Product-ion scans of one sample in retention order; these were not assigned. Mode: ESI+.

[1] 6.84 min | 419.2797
171.0738 31
204.9653 17
222.1027 20
239.0934 8
284.8586 27
285.1072 22
285.8874 24
287.1203 31
297.9030 29
319.8796 35
320.2000 19
320.9008 14
321.9117 18
332.8473 13
333.3922 27
339.2280 26
340.1891 21
345.8802 19
348.8699 21
352.8849 18
361.2219 19
365.3490 32
378.1726 22
388.8239 10
403.8873 24
419.2798 100

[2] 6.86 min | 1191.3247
270.3182 100
271.3206 57
273.0164 10
286.9146 7
319.2214 8
922.0236 11
923.0292 11
923.6768 6
943.9954 9
944.9984 9
1045.0531 11
1055.0942 8
1064.6444 5
1073.0443 11
1077.7563 21
1090.6855 12

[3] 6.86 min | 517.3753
143.0046 20
150.9760 11
175.0954 19
176.9675 13
195.0030 16
220.9297 15
259.9089 11
285.1240 13
288.8766 16
305.1567 11
321.2550 19
371.7984 16
374.8516 8
385.8432 13
389.0436 11
393.1842 11
394.8671 10
404.8518 13
423.0311 15
428.3239 22
430.7987 17
434.1594 13
438.2078 12
445.3104 16
449.1783 22
456.1308 19
459.4905 17
460.8353 17
463.0596 15
472.8062 15
474.1920 13
479.0929 50
481.0553 15
497.2393 12
515.2620 11
517.3743 100

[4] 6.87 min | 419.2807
98.9840 41
116.0533 40
146.0984 42
166.9831 28
188.9177 38
198.9301 41
222.9161 31
224.0497 34
236.9258 35
238.9027 41
239.1334 39
256.9814 49
257.0708 22
274.8907 41
282.8769 28
293.1407 28
302.8873 25
303.1436 56
305.8350 26
312.8988 74
313.2029 35
316.8895 42
317.2049 31
318.8659 45
320.8984 73
325.8335 23
329.9200 72
340.1487 27
341.8245 38
349.8743 51
350.8764 55
358.3718 63
381.1935 31
416.0037 52
417.3402 39
419.2757 100

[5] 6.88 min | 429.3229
98.1009 15
101.9482 12
135.1152 10
165.0164 12
176.9834 12
188.9259 12
190.9721 10
211.0704 11
266.0343 12
270.8864 14
281.8603 16
282.0240 12
294.8947 10
295.1921 12
297.2810 14
300.8886 13
305.0281 10
310.8639 14
311.8893 10
328.1836 10
334.8510 10
336.8715 14
340.9126 11
340.9420 13
349.8594 10
350.8503 10
352.8288 11
364.8698 12
369.1935 11
370.9010 11
384.3786 12
386.8574 14
389.0319 12
389.8488 14
406.8725 12
429.3206 100

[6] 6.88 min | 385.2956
144.9341 9
171.0998 10
173.1364 9
180.1348 9
181.0200 13
184.0773 9
198.8739 3
200.0375 1
204.9282 7
211.9735 7
214.9218 10
224.8786 9
246.9143 6
250.0861 8
251.8453 9
252.1423 10
261.1489 7
261.9277 11
262.9433 7
263.1693 12
272.8881 9
273.0821 10
282.8468 2
286.8068 10
300.8955 7
303.3793 10
307.1939 8
307.8675 2
332.2231 10
340.0643 8
341.2581 5
385.2933 100

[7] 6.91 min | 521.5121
104.0305 20
104.1063 86
184.0755 100
185.0804 19
276.2055 27
322.8872 29
340.2955 18
349.9934 24
358.8504 22
360.8967 23
372.9851 26
395.9910 22
397.8625 22
398.0173 28
409.0270 20
409.8647 20
422.8183 20
424.8259 19
432.8542 27
442.4759 26
442.8401 22
442.9826 27
443.7997 25
451.4926 21
461.8099 24
477.1870 23
478.8491 26
479.0821 78
482.7548 20
498.4827 21
506.3699 42
506.4771 28
507.1357 19
518.3839 39
519.3411 24
519.8484 49

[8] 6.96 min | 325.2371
108.0864 26
110.0046 14
140.9203 21
147.9953 28
165.0011 17
167.0448 22
171.0347 23
180.8754 26
184.0692 25
184.2079 31
186.2232 100
187.2228 24
198.9132 20
206.9646 20
215.0939 28
216.9233 28
218.8963 25
224.9383 18
230.9082 19
232.9359 21
234.9382 22
244.8827 15
244.9138 15
254.9182 22
262.9318 20
269.9308 23
273.9807 18
274.8907 20
279.1604 19
284.9124 25
285.1778 25
286.3014 24
290.9029 23
300.8921 31
302.8630 28
304.1945 23

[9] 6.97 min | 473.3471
111.0466 9
162.9419 9
171.0061 12
201.0634 10
236.9687 9
292.8920 8
313.8607 12
318.0988 3
318.8091 7
318.8588 10
330.8208 12
331.2046 6
333.8138 8
338.1988 6
340.9052 8
354.2770 15
360.3260 8
368.8456 14
369.1591 6
372.1976 9
379.8348 14
385.1633 9
388.3531 17
398.8476 9
405.1562 13
409.2807 10
413.2521 4
417.8974 7
426.8136 11
434.8439 8
439.2249 12
449.8618 10
464.3495 11
464.8214 4
471.3360 7
473.3480 100

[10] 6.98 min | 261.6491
129.9852 15
134.9394 15
136.9303 17
140.9392 12
148.9070 24
152.9559 13
160.9487 26
172.9688 21
179.0013 17
179.9078 18
179.9585 13
180.8834 12
180.9530 14
192.9629 20
193.8874 14
194.9030 17
194.9419 16
200.9263 20
201.9343 19
208.9966 15
215.8886 17
218.9437 18
220.9386 11
226.9186 19
227.9300 21
227.9570 16
233.1972 16
236.9283 20
236.9511 100
237.9530 18
240.9465 16
245.0789 6
251.1289 18
254.9341 6
254.9629 17
256.9527 17

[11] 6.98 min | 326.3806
97.1021 21
101.9502 25
121.0631 23
136.9652 22
157.0141 19
158.9277 27
183.0634 23
184.2042 19
185.0127 12
186.2214 28
187.1139 16
194.9196 23
197.0762 27
199.9390 15
214.8926 19
216.9219 17
219.8867 19
226.9066 25
233.8967 13
235.9404 13
244.9170 20
252.9456 22
255.1820 16
255.8947 18
262.9444 29
264.9771 22
267.9171 29
268.2397 13
270.9565 16
273.9675 14
280.9389 18
289.9126 23
299.9021 16
306.2946 17
314.8345 14
326.3823 100

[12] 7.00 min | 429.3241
146.9536 8
158.9603 8
176.0606 15
213.1021 12
222.1235 17
251.0753 12
265.7033 14
268.9834 9
269.0780 9
272.9407 11
276.8935 11
278.9044 12
294.8981 29
296.8597 10
297.8927 14
311.2966 16
312.2953 25
312.8988 13
313.9065 9
315.6649 14
320.8627 13
323.2378 13
326.8689 12
332.8691 15
335.8641 11
339.2647 16
343.8069 14
349.0446 12
352.8886 12
359.1295 9
367.3717 12
371.8291 9
374.8323 11
388.8945 11
427.3441 11
429.3247 100

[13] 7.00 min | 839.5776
135.0065 15
226.9516 12
466.9048 17
529.2929 21
587.8607 13
648.8115 12
657.2590 12
680.6893 13
690.7212 15
696.8124 15
700.3209 7
710.6922 13
711.2918 12
712.1360 6
713.6983 22
717.6541 17
721.7117 8
728.7057 18
740.6324 17
757.6655 16
772.9157 6
795.8625 13
798.1718 13
819.6407 21
823.1371 13
832.2580 5
835.6259 16
837.6924 11
839.5720 100

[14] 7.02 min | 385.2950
163.0766 21
185.1156 24
195.0947 13
204.9396 18
234.9144 19
242.9184 19
249.1239 31
250.9397 15
260.1689 23
264.8961 12
277.0993 21
284.9493 24
288.1531 30
288.9002 18
290.8927 27
300.9162 22
310.9235 16
321.3763 35
324.3300 31
325.2446 7
325.3272 16
327.2361 6
328.8813 23
340.3690 18
341.2397 22
385.2943 100

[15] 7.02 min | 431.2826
123.0398 21
158.9703 15
173.0840 18
188.9149 19
194.1563 15
242.0227 20
276.9038 20
281.1758 18
283.2754 15
300.8879 17
302.9254 27
304.3784 16
311.0744 16
311.3025 31
312.3007 29
312.9221 24
313.0502 19
313.9171 15
314.8522 26
332.2739 22
332.9200 17
337.3904 28
357.8634 18
363.8745 15
367.8525 22
368.8778 28
371.1655 16
372.8775 16
386.9049 23
389.1967 18
391.8633 20
399.8618 18
423.3013 18
428.7812 17
429.3213 73
431.2799 100

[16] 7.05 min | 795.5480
184.0800 29
209.0196 33
293.1373 20
309.1924 14
469.1652 15
492.8070 18
546.8766 24
548.8378 27
582.2095 19
593.3551 24
612.7914 12
629.7212 30
631.7354 23
634.2791 31
636.7525 32
644.0248 24
644.7827 31
645.7128 21
652.7563 19
666.4852 18
672.8095 28
688.1763 26
701.7594 28
708.4762 18
716.7321 23
721.0222 11
731.6743 25
795.5486 100

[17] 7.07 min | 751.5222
129.0633 11
150.0945 2
337.1017 9
361.2787 9
392.8725 8
437.1877 6
446.8362 9
476.8045 10
492.4227 4
500.8138 9
502.8512 4
509.8238 2
519.0229 6
544.8307 2
548.2784 4
550.8351 9
552.8314 8
566.7358 10
601.7031 6
617.7526 4
619.7725 5
622.7692 6
632.7363 8
634.7703 7
642.7578 6
656.7335 4
680.6945 5
714.7195 8
726.5530 6
745.1509 3
747.4670 4
748.4631 4
751.5249 100

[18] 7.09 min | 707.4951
257.1633 6
438.8538 9
466.8704 12
476.8262 10
484.7727 12
494.8414 11
508.8357 7
524.8154 7
546.9464 11
548.7958 9
553.0887 8
557.7979 8
558.7806 7
566.5699 11
567.7027 12
576.7623 7
593.1902 12
594.7715 7
604.2198 11
608.7730 7
612.7865 6
627.6802 8
632.7913 10
646.1529 14
646.8006 7
647.5904 10
653.7380 9
655.7088 12
657.5958 7
665.0885 11
666.7524 8
668.7684 6
672.7269 7
676.7437 11
699.3837 8
707.4977 100

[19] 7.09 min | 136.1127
97.9945 66
101.9502 33
104.0488 50
106.0649 89
107.0729 31
116.9294 46
120.0798 100
120.9427 62
121.0892 83
136.1111 66

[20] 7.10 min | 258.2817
78.9436 4
107.0894 41
130.9285 32
135.1128 31
140.9534 10
158.9277 28
165.9304 52
168.0830 41
173.8940 49
181.1068 49
181.9879 51
183.0984 41
194.9085 39
198.9254 100
198.9609 33
200.0038 45
200.9252 34
212.9220 42
214.9159 30
216.0026 59
216.9276 58
218.9375 24
219.9431 29
228.9286 26
234.9407 66
236.9464 32
240.9341 17
241.1381 6
251.8611 23
252.9497 26
254.9559 32

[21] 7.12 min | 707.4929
178.0706 17
184.0773 36
213.1021 48
231.1170 44
279.8958 48
313.2142 46
329.1613 33
379.1834 39
393.3065 38
437.2293 21
458.8466 49
476.8132 38
480.8109 47
494.8104 29
504.8883 27
522.8240 63
536.8285 30
555.8020 20
572.7164 39
578.7188 51
578.7811 20
586.8382 31
591.8096 28
606.7321 38
611.2209 34
612.7668 28
616.7440 27
619.4554 22
622.7587 38
623.0964 32
625.7471 27
627.2714 21
641.3609 26
652.1971 41
677.1010 34
707.4997 100

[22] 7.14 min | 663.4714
179.1105 19
265.1294 13
288.1194 12
294.3277 16
298.1401 14
352.1936 17
360.9005 13
361.8501 14
396.8518 14
415.9063 19
437.2210 11
452.8469 24
461.2840 15
467.8341 10
474.3220 18
482.8116 11
505.8457 20
506.7637 27
506.8354 18
513.2131 14
518.8190 11
519.8077 14
546.8906 15
556.7596 12
558.7524 11
570.7796 20
586.7225 11
594.8200 14
597.0500 7
597.7456 10
606.7516 13
612.7668 9
635.2267 15
660.7688 9
663.4636 100

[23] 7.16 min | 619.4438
158.1008 12
229.1184 4
261.1167 9
270.9617 8
280.6987 9
282.9004 13
290.1430 7
327.2289 9
414.9003 6
427.2207 13
437.1919 10
437.8246 7
439.0164 5
446.3020 9
458.4247 7
461.8270 10
471.2064 9
478.9145 13
480.4095 7
480.7934 8
488.8124 9
492.8291 11
498.3716 10
528.1992 9
532.7692 9
539.9872 11
549.7846 10
559.1429 5
573.2166 8
573.2499 9
582.8579 4
616.5068 6
619.4459 100

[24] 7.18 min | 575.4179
107.9747 4
178.1158 6
184.0773 6
193.0514 6
288.9341 3
291.1677 4
358.1609 5
369.1782 4
392.8646 4
393.2039 3
393.2315 5
396.8390 5
404.9919 4
424.9859 6
436.8299 5
448.8225 7
450.8501 3
453.1900 7
455.8206 4
456.8451 4
459.9557 4
464.8472 3
468.7428 5
468.8161 5
472.8667 3
491.7914 4
493.8222 5
496.8267 3
505.8547 5
506.2083 5
506.8265 3
508.7863 3
567.8592 3
571.0316 3
571.2552 5
575.4198 100

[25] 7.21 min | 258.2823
107.0894 57
112.9189 30
130.0782 48
131.0857 45
139.0319 43
145.1042 67
152.9583 40
158.9277 54
164.9423 54
164.9704 39
166.9214 50
170.9645 7
172.0409 20
176.9172 37
185.1318 50
191.9993 38
195.9156 48
198.9216 48
199.9728 35
200.9262 100
201.8968 54
202.9926 32
203.1430 55
211.9909 39
212.9133 51
216.9264 83
217.9315 53
218.9398 91
222.0404 36
222.9904 18
232.9632 15
234.9515 90
235.9429 39
236.9491 50
245.1256 39
252.9514 59

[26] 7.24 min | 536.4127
125.0190 29
153.0051 48
166.0560 30
184.0746 52
185.0777 42
194.9363 23
257.1665 47
282.2814 36
317.1092 38
333.1633 28
342.9182 40
363.0815 38
363.2484 32
372.8902 39
373.0389 29
376.8459 38
382.8311 45
398.8277 32
403.8233 28
405.8535 32
409.1841 24
420.1788 33
420.9584 28
422.8566 38
438.8246 36
446.8193 35
456.8324 34
459.8276 46
472.8105 25
490.2787 34
490.5079 35
503.9407 34
523.2709 26
534.2862 40
534.3828 36
536.4050 100

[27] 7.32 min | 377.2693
172.0591 38
189.0627 31
222.9429 29
232.9344 16
241.0453 21
250.9460 24
255.9138 20
256.8825 25
258.8781 50
260.1624 26
272.8816 26
276.8921 23
278.8866 25
282.8970 27
284.2409 21
285.8806 23
292.9019 19
294.9029 100
296.9079 19
305.1602 25
306.9044 41
310.9217 34
312.2620 20
312.9175 45
313.2122 20
313.9100 28
314.0017 22
314.9087 17
320.9768 26
330.9244 25
336.8861 28
337.9536 25
338.8726 24
350.9286 34
352.9036 15
353.1952 29

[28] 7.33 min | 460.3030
131.0037 18
131.0698 24
133.0894 17
134.1130 23
158.9653 19
174.1519 18
189.0955 22
230.9234 15
271.1190 16
312.9376 23
316.9852 16
321.2086 15
324.9001 21
325.3055 16
325.3165 16
326.3136 17
326.8510 23
337.1236 17
343.1909 22
348.8625 20
349.1785 27
372.8615 21
372.8967 15
374.8940 20
378.8541 15
383.9261 18
395.9237 20
399.2491 16
403.9473 19
404.1833 21
412.9002 15
413.1024 21
435.1469 17
458.4192 26
458.4283 16
460.3073 100

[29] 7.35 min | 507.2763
135.0041 3
163.0715 5
175.0454 3
224.0943 5
233.0726 3
248.9449 5
252.9077 4
300.1089 4
302.8907 3
308.9195 3
320.9091 3
324.8822 4
327.2216 4
333.3558 4
342.8924 4
352.8849 4
359.1909 5
360.2278 4
361.1917 3
361.9788 4
365.8970 4
372.8199 4
373.8389 4
388.8899 4
395.4170 3
395.8128 4
404.8157 4
411.8575 5
414.8841 9
424.1739 3
428.8306 3
445.2138 3
462.8241 4
464.8171 3
498.0695 4
507.2747 100

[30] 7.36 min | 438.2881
95.0829 31
203.1855 30
236.9288 29
241.1288 37
280.9889 25
298.9034 23
300.9335 23
312.8988 22
313.1911 24
319.2069 26
320.2107 36
327.8700 36
338.8982 28
342.8740 27
343.8807 26
364.9535 41
370.8818 43
371.8828 32
374.8477 26
376.9159 26
377.3148 30
381.2946 27
385.8823 30
388.8553 39
390.8593 23
390.8869 34
391.8593 26
395.2389 20
395.8445 44
397.1998 32
400.8254 37
411.8534 22
412.8112 30
435.7865 31
436.2644 21
438.2840 100

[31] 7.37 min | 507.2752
104.1097 7
191.1041 5
273.1479 5
306.8766 6
311.1376 12
342.8776 6
346.8988 5
352.8549 12
355.8896 7
359.1800 7
360.1825 6
365.1398 7
370.8895 6
371.8867 8
372.8890 8
373.2773 5
379.6525 4
379.9822 6
388.8907 7
392.2337 5
392.7936 7
396.8390 6
400.2120 8
402.8600 6
413.2399 7
414.8436 6
419.2859 6
422.8101 4
425.1213 5
427.8421 5
433.2144 7
450.1236 5
465.1390 5
491.3457 5
505.2595 5
507.2753 100

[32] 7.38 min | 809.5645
184.0726 32
217.1331 8
250.0294 18
407.2660 12
473.2303 10
507.2587 12
507.2970 9
508.2657 13
523.2527 16
532.7968 19
559.8067 20
569.2876 17
597.8186 11
619.4207 14
623.4890 15
626.7781 12
651.0591 16
672.4430 12
689.7643 13
693.2603 9
696.3502 7
712.7203 5
716.0609 7
718.7101 7
720.7015 17
726.6871 9
730.7433 9
743.5817 15
753.5953 7
781.0983 9
788.6643 9
794.6166 18
806.5770 6
806.6223 11
807.6626 12
809.5670 100

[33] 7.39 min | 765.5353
107.9685 16
135.0041 22
184.0935 7
216.9983 8
388.8396 13
406.8524 14
420.2033 13
441.3003 32
490.8606 14
507.2701 19
527.8013 16
528.7939 15
544.7564 12
570.2805 12
571.7928 10
587.7642 8
593.6896 16
613.7969 14
627.1069 16
629.7162 21
637.4859 14
638.8182 9
648.7253 14
666.6908 15
680.7205 11
696.4762 23
709.4910 13
709.5308 11
709.7269 12
710.4906 11
711.7961 12
714.7141 20
724.7035 12
726.6871 9
729.7000 13
765.5458 100

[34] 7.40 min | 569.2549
131.0698 17
193.0846 38
238.8842 38
243.1572 29
255.1248 32
322.8550 27
337.1346 27
337.2077 31
343.8770 21
351.1598 15
362.8919 38
372.9082 30
374.0274 27
381.2285 24
384.8352 23
388.8239 18
388.8592 24
391.8278 36
394.8710 20
398.8595 43
411.3649 24
420.8522 20
425.8643 25
449.3132 40
466.6941 34
472.8451 17
478.8317 24
479.8295 15
483.2359 25
498.8338 20
500.8494 24
500.8984 11
524.7971 19
529.7417 29
566.7927 39
569.2600 100

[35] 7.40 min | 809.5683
154.9883 24
184.0786 100
208.0109 52
226.9605 42
331.2770 27
395.1360 36
398.9072 42
442.8025 27
507.2925 51
518.8371 25
543.2571 53
551.2322 21
588.7972 21
592.4150 26
610.8224 29
650.7596 31
664.7703 26
672.8043 23
684.6620 39
685.8811 9
690.3604 19
696.7336 27
698.7628 49
704.7466 26
708.7517 14
747.5378 27
759.2878 27
805.4188 39
806.5262 46
807.6287 32
807.9850 18
809.5585 88

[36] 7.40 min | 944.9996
159.0883 80
478.3484 62
668.2590 52
703.3894 49
748.1963 15
754.6993 51
756.7126 69
803.0201 91
806.5488 68
808.7150 42
815.6799 48
816.6862 48
818.6496 100
818.8033 17
819.6578 37
823.2285 29
825.2168 86
838.6719 43
845.6602 48
848.1043 83
851.5098 55
854.8582 55
893.0811 46
921.1985 40
941.6488 43
945.0089 43

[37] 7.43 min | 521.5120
104.1036 34
146.0936 51
194.9363 43
217.0364 50
225.0636 35
245.0820 43
343.1541 45
351.2194 43
357.1522 31
370.8358 31
404.4915 46
405.8735 40
406.3388 31
415.1801 34
424.4691 37
424.8095 31
425.2116 42
425.9218 30
430.4394 34
432.8583 46
434.0723 47
438.8454 50
439.2082 41
441.9820 35
442.4926 100
444.8569 29
454.7971 31
455.8290 38
455.9565 45
463.2267 31
477.2348 36
479.7379 45
497.8875 45
498.4960 97
502.8735 35
507.5000 39

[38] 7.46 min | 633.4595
120.0732 8
137.0584 8
158.9653 8
231.1260 6
292.9261 6
293.2429 6
308.9020 5
308.9439 10
367.1924 9
390.8554 4
402.8640 7
403.8753 6
410.8564 7
420.8400 6
440.7904 6
472.8494 8
478.9232 9
480.0170 4
488.8256 5
491.0634 7
492.8026 8
494.8148 5
497.7720 9
510.8039 7
518.7827 5
522.8203 5
523.0843 5
542.7933 6
544.8121 4
552.7798 5
561.7626 12
568.7606 6
603.0610 6
605.7863 4
631.4253 9
633.4592 100

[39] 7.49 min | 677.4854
107.9665 18
184.0785 21
288.9205 11
337.1602 20
368.2343 16
386.8759 15
410.8282 8
410.9694 15
413.8875 9
430.8070 13
474.2180 8
474.8076 10
475.8576 13
498.8249 9
504.1909 15
522.1652 13
522.5974 8
524.8062 10
531.8463 14
538.1712 13
544.8075 19
566.8306 14
573.7504 14
584.7621 9
594.7375 10
599.3865 9
604.1220 16
611.1667 9
613.7722 11
617.1938 14
632.7663 14
659.1021 15
674.3332 9
675.1552 18
675.3879 13
677.4888 100

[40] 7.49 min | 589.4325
158.9628 9
215.0181 10
233.0726 8
240.8909 9
273.1775 5
334.1412 7
362.8957 5
376.9197 7
379.8192 8
383.9378 10
385.8432 8
429.3459 10
454.8268 7
461.3524 8
463.2309 8
474.3176 9
475.1589 8
475.8749 9
476.8392 8
480.8502 7
491.3810 7
495.8203 6
496.8045 7
510.0800 9
513.7678 9
525.2851 9
526.1794 8
529.0778 7
531.0893 6
541.0282 6
547.1094 7
559.3924 7
569.3873 8
580.1033 6
587.3831 9
589.4312 100

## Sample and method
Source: Homo sapiens
Mass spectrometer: maXis
Preparation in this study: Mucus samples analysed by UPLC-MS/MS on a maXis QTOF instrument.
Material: lung mucus (sputum)
Study: CF sinusitis samples
